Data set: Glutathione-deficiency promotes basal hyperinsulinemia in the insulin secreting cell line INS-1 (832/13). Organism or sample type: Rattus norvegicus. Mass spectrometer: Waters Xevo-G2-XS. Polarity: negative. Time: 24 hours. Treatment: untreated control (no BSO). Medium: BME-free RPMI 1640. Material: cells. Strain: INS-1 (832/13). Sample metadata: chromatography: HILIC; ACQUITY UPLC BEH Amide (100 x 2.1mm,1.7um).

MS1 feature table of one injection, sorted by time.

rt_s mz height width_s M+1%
304 836.998 2.5e4 12 22
304 457.017 2.1e4 18 17
304 780.024 2.0e4 4 21
304 1001.009 1.8e4 8 -
304 1083.006 1.6e4 14 40
304 944.025 1.4e4 9 30
304 1165.013 1.4e4 16 -
304 973.006 9.4e3 4 -
304 771.017 8.4e3 17 -
304 593.020 7.8e3 18 -
304 684.009 6.2e3 4 -
304 1004.975 6.2e3 7 -
304 757.028 4.7e3 8 -
305 370.009 2.6e4 3 -
305 608.988 7.7e3 19 -
305 602.001 5.3e3 4 -
305 124.000 4.9e3 13 -
305 288.008 1.3e4 7 -
305 206.005 6.9e3 4 -
305 1179.028 5.6e4 15 30
305 390.033 9.0e3 11 -
306 701.504 1.3e4 15 -
306 1108.022 7.1e3 16 -
306 622.021 6.9e3 3 -
306 472.036 1.4e4 17 19
306 1055.012 9.9e3 4 -
307 1076.977 6.8e3 5 -
307 988.016 5.6e3 11 -
307 947.346 9.5e3 14 -
307 1017.027 8.3e3 15 -
307 1069.018 2.8e4 18 22
307 225.025 1.3e4 15 -
307 622.027 7.7e3 12 -
308 307.028 6.1e4 18 -
308 658.991 5.7e3 3 -
308 675.016 6.9e3 9 -
308 539.020 3.5e4 18 -
308 783.309 2.9e4 14 -
308 1001.004 1.4e4 5 -
308 1181.035 6.7e3 9 -
308 920.006 6.0e3 9 -
308 470.437 2.8e4 15 -
308 388.393 1.6e4 6 -
309 470.251 8.6e3 15 -
309 634.623 3.0e4 8 -
309 1122.987 1.0e4 15 -
309 757.023 4.8e3 7 -
310 554.039 2.6e4 15 -
310 233.088 9.3e3 7 -
310 511.018 6.2e3 15 -
310 1166.037 5.1e3 3 -
310 552.462 3.0e4 14 -
310 147.067 1.2e4 8 -
310 1026.027 7.5e3 6 -
310 1032.047 6.4e3 6 -
310 719.049 6.2e3 10 -
310 1190.019 6.1e3 16 -
311 1032.042 6.2e3 11 -
311 785.031 4.9e4 16 -
311 1195.049 2.6e4 14 23
311 865.329 1.2e4 14 -
311 807.985 9.6e3 3 -
311 1181.027 5.8e3 6 -
311 308.033 4.8e3 6 -
312 552.578 6.3e4 15 -
312 634.626 3.2e4 3 -
312 263.096 1.4e4 9 -
312 50.006 7.7e3 4 -
312 868.037 6.4e3 15 -
312 1099.038 5.5e3 5 -
312 837.002 1.6e4 7 -
312 786.033 6.9e3 16 -
312 526.982 6.0e3 12 -
313 716.659 3.8e4 9 -
313 1151.021 2.6e4 15 -
313 964.059 2.3e4 12 23
313 714.937 5.2e3 6 -
313 716.802 5.2e4 10 -
313 1125.399 3.9e4 8 -
313 879.588 3.6e4 9 -
313 718.046 3.4e4 15 -
313 634.617 3.0e4 2 -
313 552.701 3.0e4 14 -
313 634.504 2.8e4 10 -
313 797.690 2.4e4 7 -
313 961.614 2.3e4 9 -
313 552.277 1.3e4 14 -
313 1043.643 8.1e3 6 -
313 879.728 5.3e3 8 -
313 949.038 4.2e4 15 17
313 1113.045 2.8e4 14 22
313 836.994 1.1e4 6 -
313 1196.047 5.3e3 3 -
313 1099.026 5.1e3 4 -
313 1129.066 4.8e3 6 -
314 800.051 2.5e4 14 21
314 944.017 8.1e3 4 -
314 675.028 6.0e3 5 -
314 565.095 5.7e3 2 -
314 719.045 4.9e3 6 -
314 1183.007 2.1e4 17 33
314 1101.006 2.0e4 17 31
314 225.021 1.3e4 3 -
314 1040.984 8.6e3 18 -
314 1122.998 1.0e4 2 -
314 511.012 5.5e3 3 -
315 1019.001 1.9e4 17 28
315 937.000 1.5e4 16 -
315 1190.981 5.1e3 3 -
315 731.015 5.0e3 6 -
315 854.994 1.3e4 18 24
315 524.000 1.2e4 5 -
315 1168.990 9.0e3 6 -
315 690.982 8.5e3 3 -
315 862.013 8.1e3 6 -
315 903.308 4.9e3 2 -
315 889.994 2.8e4 20 35
315 972.994 1.1e4 7 27
315 772.992 1.1e4 19 -
315 690.991 9.3e3 10 -
315 957.985 8.0e3 4 68
315 780.001 7.6e3 2 -
315 647.108 6.2e3 8 -
315 1004.989 6.2e3 10 38
315 1119.995 5.8e3 3 -
315 895.999 5.1e3 3 -
315 1142.005 5.0e3 7 -
315 977.999 4.8e3 3 -
316 1078.986 8.6e3 3 -
316 996.990 8.4e3 3 -
316 1106.979 6.5e3 3 -
316 1037.995 6.5e3 2 -
316 1160.986 5.9e3 2 40
316 1121.995 5.4e3 4 -
316 1153.991 5.3e3 2 -
316 142.019 6.1e4 22 -
316 1090.976 5.4e4 3 23
316 509.019 4.9e4 5 11
316 1172.980 4.6e4 3 26
316 792.971 3.7e4 4 16
316 874.977 3.4e4 4 20
316 591.018 3.4e4 4 14
316 791.980 1.2e4 3 -
316 832.982 1.2e4 3 -
316 1024.978 1.0e4 3 -
316 873.984 9.8e3 3 -
316 914.980 9.3e3 3 30
316 955.988 8.4e3 2 -
316 989.981 8.0e3 3 39
316 900.973 6.2e3 3 -
316 726.983 6.2e3 4 -
316 1071.977 6.0e3 3 69
316 814.000 5.2e3 2 -
316 1023.977 5.2e3 3 -
316 941.975 5.1e3 3 -
316 982.971 4.9e3 3 -
316 1049.978 4.8e3 3 58
316 874.486 4.8e3 3 -
316 731.991 4.8e3 3 -
316 833.486 4.7e3 3 -
316 427.016 5.5e4 5 10
316 492.989 4.2e4 5 11
316 1008.972 4.2e4 3 21
316 560.977 3.3e4 5 11
316 1076.960 3.1e4 3 23
316 1158.964 3.0e4 3 27
316 710.968 2.8e4 4 14
316 926.968 2.3e4 3 24
316 673.000 1.7e4 2 -
316 860.978 1.2e4 3 -
316 942.988 1.2e4 4 -
316 750.979 1.0e4 4 -
316 291.179 9.8e3 4 -
316 825.974 9.4e3 3 50
316 907.978 8.6e3 3 -
316 733.030 7.0e3 2 -
316 967.971 6.5e3 3 -
317 345.015 5.4e4 5 8
317 410.985 4.8e4 5 9
317 994.957 2.2e4 3 22
317 569.021 1.3e4 2 -
317 495.003 1.3e4 6 -
317 1144.946 1.0e4 3 33
317 651.028 9.8e3 3 -
317 980.940 7.1e3 5 28
317 919.961 6.6e3 3 -
317 818.967 6.4e3 3 -
317 546.961 6.2e3 7 -
317 709.976 6.2e3 3 -
317 859.969 5.7e3 3 -
317 1001.961 5.5e3 2 -
317 885.963 5.2e3 3 -
317 323.014 1.9e4 2 -
317 628.964 1.6e4 6 13
317 263.010 1.6e4 3 -
317 405.016 1.4e4 3 -
317 487.019 1.4e4 3 -
317 912.953 1.3e4 4 25
317 1062.946 1.1e4 3 -
317 743.972 9.1e3 3 -
